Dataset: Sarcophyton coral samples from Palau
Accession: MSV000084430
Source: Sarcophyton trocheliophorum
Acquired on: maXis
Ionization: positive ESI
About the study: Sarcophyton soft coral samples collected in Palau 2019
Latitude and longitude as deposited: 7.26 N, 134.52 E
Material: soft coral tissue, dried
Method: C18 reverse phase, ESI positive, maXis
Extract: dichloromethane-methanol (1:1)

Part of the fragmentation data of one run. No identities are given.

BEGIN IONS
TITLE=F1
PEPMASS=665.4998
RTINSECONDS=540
129.9790 163
147.9916 911
148.9961 28
300.2789 32
327.2207 40
500.4762 44
518.4879 28
538.5175 81
539.5179 43
540.4722 870
541.4761 351
542.4807 74
558.4847 975
559.4874 348
560.4929 86
647.4848 22
648.4983 20
663.4567 24
665.4985 999
END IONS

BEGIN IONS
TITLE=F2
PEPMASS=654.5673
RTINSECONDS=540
84.9998 131
99.0174 25
109.0743 16
121.0772 12
123.0941 17
144.0796 44
145.0826 10
149.1069 13
187.1311 12
191.1622 34
219.1939 28
237.2041 14
239.2225 16
257.2337 19
262.2441 12
275.2436 13
276.2539 11
283.1786 12
311.2134 51
312.2141 20
325.2054 12
339.1808 17
339.2443 102
340.2456 26
341.1986 22
355.1858 17
355.2223 10
371.1735 14
398.3245 27
516.4755 21
534.4839 14
639.2371 33
651.4371 11
651.5232 14
652.4607 19
654.5673 999
END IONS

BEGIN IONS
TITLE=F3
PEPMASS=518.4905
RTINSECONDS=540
81.0402 75
83.0555 21
91.0265 33
95.0588 92
97.0735 21
109.0754 41
111.0910 25
119.0613 24
121.0767 22
133.0788 61
135.0942 24
137.1106 35
161.1130 32
179.1599 20
245.2097 44
256.2503 69
257.2519 23
262.2394 214
263.2397 37
280.2521 429
281.2550 117
292.2525 23
334.3003 82
335.3017 52
500.4805 999
501.4826 420
502.4883 102
515.3607 23
516.3598 31
518.4910 410
END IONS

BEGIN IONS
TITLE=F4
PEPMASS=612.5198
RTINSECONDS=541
81.0406 7
83.0573 6
84.9995 173
95.0577 16
97.0734 17
107.0607 7
109.0751 11
111.0544 7
111.0909 12
121.0768 10
123.0928 8
135.0938 8
137.1088 9
144.0798 30
151.1257 7
157.0284 7
171.0457 9
177.1444 60
178.1471 9
193.1406 13
195.1572 71
196.1607 10
239.2211 43
240.2267 6
257.2340 33
258.2400 7
267.1459 10
275.2470 14
295.1794 25
297.1949 250
298.1989 47
299.1997 8
355.1780 6
356.2708 19
610.5037 93
612.5194 999
END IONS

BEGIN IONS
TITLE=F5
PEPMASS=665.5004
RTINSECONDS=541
84.9996 27
129.9787 214
147.9917 957
148.9949 21
300.2794 27
327.2220 46
500.4818 27
518.4899 28
538.5189 106
539.5214 35
540.4741 918
541.4766 327
542.4805 71
558.4845 999
559.4882 396
560.4933 77
663.4618 32
665.5010 968
END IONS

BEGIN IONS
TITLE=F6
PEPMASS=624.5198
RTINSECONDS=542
165.1443 29
207.1577 36
262.2396 41
393.9631 26
455.9853 22
475.9904 21
477.9868 37
540.0045 118
558.0160 42
622.0289 999
624.5198 225
END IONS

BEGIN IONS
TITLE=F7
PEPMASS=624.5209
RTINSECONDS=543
84.9995 22
165.1428 24
207.1574 39
262.2401 32
393.9642 25
455.9834 23
475.9898 28
477.9867 52
540.0040 125
558.0154 37
622.0285 999
624.5204 258
END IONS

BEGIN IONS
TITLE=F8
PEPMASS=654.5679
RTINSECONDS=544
85.0000 163
95.0579 21
97.0730 20
99.0166 42
107.0590 14
109.0744 16
119.0612 16
133.0778 18
144.0807 15
177.0716 31
237.2064 19
239.2229 17
241.1394 20
257.2346 14
262.2412 15
276.2567 18
277.2612 13
283.1804 13
311.2119 43
325.2032 46
333.2005 15
339.1795 12
339.2443 60
340.2484 21
341.2030 19
353.1622 13
355.1800 494
356.1846 22
371.1738 17
398.3167 19
516.4728 12
651.4142 16
651.4703 14
651.5397 29
652.5310 14
654.5674 999
END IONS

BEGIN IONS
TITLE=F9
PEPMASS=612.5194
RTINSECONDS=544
81.0404 10
83.0562 9
84.9994 192
85.0724 7
86.0034 8
95.0578 19
97.0740 14
107.0592 6
109.0755 14
111.0912 12
121.0773 12
123.0925 11
125.0723 7
135.0943 10
144.0791 43
151.1267 10
153.1418 10
171.0453 10
177.1444 62
178.1479 13
195.1566 81
196.1606 9
239.2225 37
240.2265 8
257.2338 39
258.2382 10
267.1445 6
275.2467 7
295.1788 8
297.1951 246
298.1982 47
355.1783 14
356.2714 22
357.2733 6
610.5034 51
612.5195 999
END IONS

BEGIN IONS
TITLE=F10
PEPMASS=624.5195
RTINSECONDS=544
165.1437 33
207.1570 39
262.2396 26
393.9622 35
455.9832 24
475.9880 28
477.9847 52
540.0046 131
558.0139 43
622.0285 999
624.5188 270
END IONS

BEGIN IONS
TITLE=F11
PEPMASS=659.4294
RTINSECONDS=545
262.2387 76
325.2027 91
327.2208 67
339.1850 45
341.2002 46
343.2131 34
355.1791 999
356.1809 222
357.1904 50
516.4737 59
517.4749 29
518.4881 21
534.4868 69
535.4926 40
538.5197 68
656.5681 122
657.4514 107
657.5560 49
END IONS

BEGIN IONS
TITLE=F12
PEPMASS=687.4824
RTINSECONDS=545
135.0933 8
145.0792 12
151.9632 17
169.9757 118
201.1098 8
201.1493 9
262.2379 7
305.1958 7
313.2592 8
325.2110 9
342.2023 7
368.2495 92
369.1909 16
369.2515 20
370.1957 10
370.2569 10
371.2101 57
372.2178 20
375.1111 15
401.2234 9
431.2359 92
432.2473 212
433.2481 41
434.2453 10
518.4932 11
624.4508 8
625.4430 12
627.4600 71
628.4575 32
683.6025 10
684.4588 21
684.5302 10
684.6035 53
685.4663 30
685.6104 16
687.4824 999
END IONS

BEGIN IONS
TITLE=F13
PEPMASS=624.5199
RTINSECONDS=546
165.1434 33
207.1580 41
262.2404 24
393.9648 24
455.9829 29
475.9896 27
477.9859 44
540.0052 114
558.0143 40
622.0287 999
624.5200 282
END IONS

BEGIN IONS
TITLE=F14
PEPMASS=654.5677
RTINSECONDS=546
84.9992 129
95.0610 17
99.0171 46
107.0587 14
109.0742 16
123.0907 15
144.0789 44
149.1087 17
171.0961 14
179.0846 13
239.2202 25
262.2378 13
269.1609 13
276.2549 13
277.2567 14
283.1805 17
311.1463 15
311.2113 86
325.2061 24
333.1918 16
339.1498 13
339.1814 21
339.2451 97
340.2473 24
353.1612 15
355.1788 34
356.1879 20
367.1843 14
397.1891 15
534.4839 14
595.4286 14
651.4841 72
651.5381 23
652.3994 13
652.4897 39
654.5674 999
END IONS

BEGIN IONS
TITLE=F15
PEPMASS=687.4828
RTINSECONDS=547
133.0779 18
150.0674 15
151.9627 21
159.0947 15
161.1113 18
169.9757 139
173.1121 16
177.1450 16
184.0547 15
201.1476 17
341.2016 16
355.1782 28
368.2476 109
369.2023 20
369.2524 42
371.2098 19
389.1830 16
401.2225 48
402.2281 26
431.2247 16
432.2504 398
433.2527 103
434.2462 18
566.5516 17
625.4433 50
627.4650 31
628.4595 27
671.4929 17
683.6221 17
684.4478 36
684.5116 16
684.6059 82
685.4403 82
685.5302 27
685.6064 26
687.4823 999
END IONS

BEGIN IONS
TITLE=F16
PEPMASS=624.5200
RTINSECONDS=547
84.9997 28
165.1441 41
189.1456 20
207.1574 42
357.1950 30
393.9646 27
413.9703 24
455.9832 31
475.9890 33
477.9859 47
540.0046 123
558.0134 44
622.0289 999
624.5199 323
END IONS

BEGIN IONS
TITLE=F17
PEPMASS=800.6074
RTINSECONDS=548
86.0675 5
104.0806 146
105.0830 11
132.0784 72
133.0832 6
178.0883 14
184.0547 106
185.0574 10
472.3588 7
544.3616 8
575.4402 6
797.6221 7
798.5482 6
798.6342 9
800.6071 999
END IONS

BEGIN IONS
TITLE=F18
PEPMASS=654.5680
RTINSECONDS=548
81.0398 17
84.9995 123
99.0167 40
119.0595 14
121.0793 19
144.0807 41
162.0914 15
163.0535 20
169.1397 14
171.0990 18
187.1304 16
237.2038 22
239.2262 22
257.2339 17
276.2531 35
311.2126 67
312.2150 24
325.1316 72
333.1903 17
337.1758 16
339.1480 22
339.2451 69
340.2469 18
341.2009 28
355.1788 46
356.1876 34
357.1995 17
500.4791 24
516.4723 24
518.4926 32
534.4924 16
651.4788 48
651.5447 45
652.4822 48
652.5516 31
654.5665 999
END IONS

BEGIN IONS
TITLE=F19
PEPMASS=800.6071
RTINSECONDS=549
86.0674 9
104.0805 210
105.0835 14
132.0785 93
133.0816 6
178.0881 21
184.0546 162
185.0567 10
472.3589 8
544.3636 9
575.4250 8
745.4868 6
797.5737 5
797.6221 8
798.5198 6
798.6418 11
800.6068 999
END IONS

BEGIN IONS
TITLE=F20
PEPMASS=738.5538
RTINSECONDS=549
95.0575 119
123.0926 104
133.0772 77
146.9594 178
165.1437 106
184.0549 612
217.1811 97
243.1965 316
260.2242 999
261.2271 244
278.2363 227
280.2518 564
281.2540 120
293.2717 147
309.2333 126
361.2657 156
362.2966 103
376.3141 326
377.3178 112
394.3234 191
510.4622 179
511.4723 84
522.4645 263
523.4661 85
540.4710 316
541.4802 161
555.4757 83
558.4834 359
559.4868 119
679.4670 394
680.4713 145
681.4788 136
720.5445 110
735.4991 132
736.5270 124
738.5438 304
END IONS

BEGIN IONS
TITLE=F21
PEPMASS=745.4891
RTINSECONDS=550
86.0676 25
184.0547 999
185.0584 42
428.3668 51
493.2706 71
494.2796 22
518.4905 24
687.4796 47
743.5807 24
745.4885 276
END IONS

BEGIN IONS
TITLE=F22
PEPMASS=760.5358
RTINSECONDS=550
83.0546 39
104.0789 26
121.0762 30
123.0585 31
123.0935 36
124.9757 28
132.0797 25
177.1447 28
184.0551 999
185.0566 63
211.8989 60
213.9147 48
243.1944 29
293.1595 25
293.2674 26
321.2298 27
339.2870 33
346.2656 30
349.1934 49
361.2614 26
375.2122 29
456.4115 29
507.1654 112
598.4760 28
686.3699 36
689.4871 60
700.4985 26
711.3840 31
727.4174 26
729.4039 41
743.4050 25
757.4211 26
757.5759 194
758.5189 41
758.5657 82
760.5366 876
END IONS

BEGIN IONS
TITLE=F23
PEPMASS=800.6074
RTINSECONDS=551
86.0680 8
104.0805 207
105.0847 9
132.0785 82
133.0810 6
178.0885 18
184.0546 138
185.0575 17
472.3573 11
575.4304 11
738.5491 6
797.6326 8
798.5516 5
798.6360 10
800.6069 999
END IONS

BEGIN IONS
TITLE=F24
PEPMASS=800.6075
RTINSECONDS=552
86.0688 7
104.0806 194
105.0826 7
132.0787 79
133.0807 7
178.0889 24
184.0547 157
185.0572 12
472.3621 10
544.3649 6
575.4308 8
738.5460 6
797.6327 9
798.5361 7
798.6024 6
798.6506 9
800.6077 999
END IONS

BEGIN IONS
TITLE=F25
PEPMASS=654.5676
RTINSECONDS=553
84.9995 98
95.0580 26
99.0173 32
144.0806 34
145.0276 23
151.1263 21
171.0967 16
189.1437 17
209.1744 19
262.2381 46
267.2556 20
269.1657 24
276.2581 16
311.2103 57
312.2158 18
325.2036 19
333.1947 19
339.1828 39
339.2456 39
340.2518 22
341.1991 25
355.1795 99
355.2154 29
356.1873 43
357.1935 19
370.2872 23
500.4775 76
501.4747 16
516.4670 17
518.4905 66
519.4958 32
595.4371 23
651.5345 56
652.4542 40
652.5422 32
654.5672 999
END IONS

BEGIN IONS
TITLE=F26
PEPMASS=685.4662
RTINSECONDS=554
85.0006 8
137.0747 5
147.0587 6
169.9758 9
185.1137 5
189.1096 10
213.1122 12
297.1754 11
315.1870 7
329.2007 14
339.2459 6
343.1757 5
369.1962 190
370.2002 51
387.2073 19
388.2152 6
429.2198 95
430.2259 26
431.2291 5
432.2496 7
625.4423 47
626.4464 22
627.4487 6
682.5981 59
683.6007 29
685.4662 999
END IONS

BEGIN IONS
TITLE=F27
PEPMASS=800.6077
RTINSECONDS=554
104.0808 170
105.0844 8
132.0788 71
133.0805 6
146.9593 5
178.0870 13
184.0549 160
185.0572 11
472.3618 9
544.3616 5
575.4303 11
738.5383 5
745.4952 9
797.6248 10
798.5215 7
798.6367 13
800.6068 999
END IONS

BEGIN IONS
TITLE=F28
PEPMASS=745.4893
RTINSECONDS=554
124.9750 21
184.0548 999
185.0577 66
313.2636 22
428.3716 23
489.2409 48
490.2458 20
497.3051 97
498.3099 39
685.4626 31
687.4828 24
742.5859 24
745.4904 704
END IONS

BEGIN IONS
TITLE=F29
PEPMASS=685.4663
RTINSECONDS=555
137.0739 5
169.0810 6
185.1136 5
187.0937 8
189.1084 7
197.0780 5
213.1099 16
231.1226 7
279.1614 6
297.1747 13
298.1783 5
303.1856 5
315.1841 6
329.2014 17
343.1789 9
369.1963 229
370.2000 43
371.2046 9
387.2090 30
388.2119 7
429.2190 106
430.2218 29
625.4429 56
626.4482 25
627.4503 6
682.5988 20
683.6053 14
685.4662 999
END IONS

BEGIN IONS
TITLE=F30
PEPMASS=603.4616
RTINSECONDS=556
131.0624 323
145.0778 200
167.0649 170
169.0827 328
171.0977 472
173.0759 153
185.0772 357
187.0932 143
189.1096 169
195.0987 553
197.0791 831
198.0838 209
211.0952 158
213.1103 879
214.1121 158
223.0972 174
229.1066 185
231.1220 225
237.1482 206
245.1397 211
251.1643 177
253.1459 405
254.1486 161
255.1607 236
271.1553 150
279.1628 913
280.1661 219
297.1732 887
298.1772 298
311.1906 472
315.1853 200
329.2013 999
330.2055 190
347.2109 256
600.4694 226
601.4512 335
END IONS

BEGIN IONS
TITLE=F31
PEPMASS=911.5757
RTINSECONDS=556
313.2646 9
314.2678 7
510.3912 5
515.2586 7
655.3334 22
656.3372 10
659.3633 63
660.3674 16
685.4689 5
749.5195 10
750.5284 5
911.5764 999
END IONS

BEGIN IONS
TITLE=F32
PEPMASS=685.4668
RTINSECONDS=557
84.9989 11
85.0366 7
161.0726 6
169.0807 6
169.9760 14
171.0946 6
187.0934 9
189.1075 5
213.1126 11
231.1234 8
245.1401 6
261.1742 5
279.1631 5
297.1748 14
315.1825 6
329.2008 12
339.2444 12
343.1778 5
369.1954 181
370.1984 47
371.2076 11
387.2072 25
388.2119 6
401.2184 7
429.2187 88
430.2249 23
431.2293 7
432.2473 10
625.4435 58
626.4475 30
627.4489 7
628.4529 5
682.5990 91
683.4776 6
683.6048 40
685.4656 999
END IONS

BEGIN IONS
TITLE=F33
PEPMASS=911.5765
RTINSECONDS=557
104.0794 17
132.0776 9
184.0543 29
207.9838 22
259.1550 16
305.9706 10
313.2632 15
314.2684 14
415.1721 33
471.2328 32
510.3874 16
515.2629 13
518.3464 48
518.4883 14
527.3008 42
536.3513 10
563.2219 10
619.2903 19
637.3007 11
639.2885 13
655.3299 26
659.3575 80
660.3705 30
685.4476 10
687.4788 17
731.4061 10
749.5201 9
773.5635 9
774.5539 9
851.5599 26
852.5668 11
892.6032 9
908.7807 9
909.5960 17
909.7572 10
911.5759 999
END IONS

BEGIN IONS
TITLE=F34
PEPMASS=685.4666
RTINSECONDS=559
84.9998 22
85.0356 8
137.0717 11
169.9743 17
171.1002 8
189.1117 7
213.1102 14
271.1593 7
297.1717 8
325.2002 8
329.2022 14
339.2430 17
367.2773 7
368.2468 13
369.1957 212
370.2041 51
371.2101 14
387.2095 28
398.3159 7
401.2245 11
429.2177 99
430.2241 31
431.2395 8
432.2484 16
576.3463 7
625.4440 65
626.4468 26
627.4509 7
628.4553 13
667.4600 12
668.4580 11
682.5989 131
683.4647 8
683.5252 11
683.6034 83
685.4660 999
END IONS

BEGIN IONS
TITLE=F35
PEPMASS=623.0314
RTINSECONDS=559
289.9311 48
331.9455 59
351.9528 50
355.1790 40
373.9603 35
393.9654 146
413.9723 96
415.9660 86
455.9831 117
457.9782 42
475.9886 146
477.9865 283
540.0043 717
541.0065 75
558.0162 201
623.0321 999
END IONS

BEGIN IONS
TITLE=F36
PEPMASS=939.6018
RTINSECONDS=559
169.1039 9
184.0550 19
207.9784 14
219.1593 11
233.1812 9
313.2679 10
339.1886 9
391.2545 9
415.1699 16
423.2241 10
473.2961 12
481.2668 9
518.4875 21
520.5051 12
528.3060 10
575.4324 9
605.4053 21
627.2004 12
628.2418 9
639.4301 16
645.2302 9
661.2200 14
661.4069 10
665.5065 10
694.4785 10
774.5500 40
775.5590 14
879.5762 14
935.7347 9
936.5848 10
936.7093 12
937.5919 90
937.7089 14
937.7719 12
937.8316 10
939.6000 999
END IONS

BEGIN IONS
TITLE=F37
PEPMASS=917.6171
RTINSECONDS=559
104.0796 179
184.0542 157
207.9802 91
305.9706 158
415.1697 999
416.1781 87
471.2315 694
472.2392 137
510.3885 311
511.3923 81
518.3454 164
527.2970 674
528.2987 281
529.2992 99
563.2297 172
579.2613 155
581.2349 272
582.2383 113
607.2537 108
619.2967 141
625.2313 93
637.2994 117
639.2813 223
639.4241 88
640.2784 137
675.3589 209
731.4188 112
732.4325 83
774.5528 253
775.5593 85
799.5596 85
885.5612 205
886.5568 120
913.5770 95
914.6177 218
915.6133 155
END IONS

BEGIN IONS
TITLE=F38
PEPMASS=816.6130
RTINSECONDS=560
95.0597 53
104.0799 610
126.0695 78
132.0793 293
133.0776 49
138.0688 66
147.0595 56
147.0963 80
163.1284 56
184.0536 903
185.0591 56
241.1898 59
275.2242 53
313.2624 50
321.2301 83
355.1794 63
492.4040 86
540.2007 62
584.5388 50
591.4990 57
600.5291 49
633.5273 72
636.5544 100
687.4949 111
688.4836 60
750.5569 54
757.5176 169
758.5124 122
759.5322 102
798.5902 999
799.5904 532
800.5908 141
801.6084 50
813.5526 100
813.6554 77
814.5851 669
END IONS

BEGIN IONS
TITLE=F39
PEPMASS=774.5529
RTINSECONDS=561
86.0674 6
184.0547 312
185.0580 27
346.2661 16
494.3026 8
612.4999 12
771.5195 9
771.5729 10
772.5635 8
772.6164 8
774.5520 999
END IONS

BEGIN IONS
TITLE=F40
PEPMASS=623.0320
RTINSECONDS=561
269.9242 42
289.9329 46
331.9431 105
333.9393 45
351.9529 70
355.1796 307
356.1838 47
393.9640 161
413.9713 95
415.9676 111
455.9825 169
457.9798 65
475.9901 152
477.9865 296
540.0032 869
541.0059 102
558.0170 248
623.0312 999
END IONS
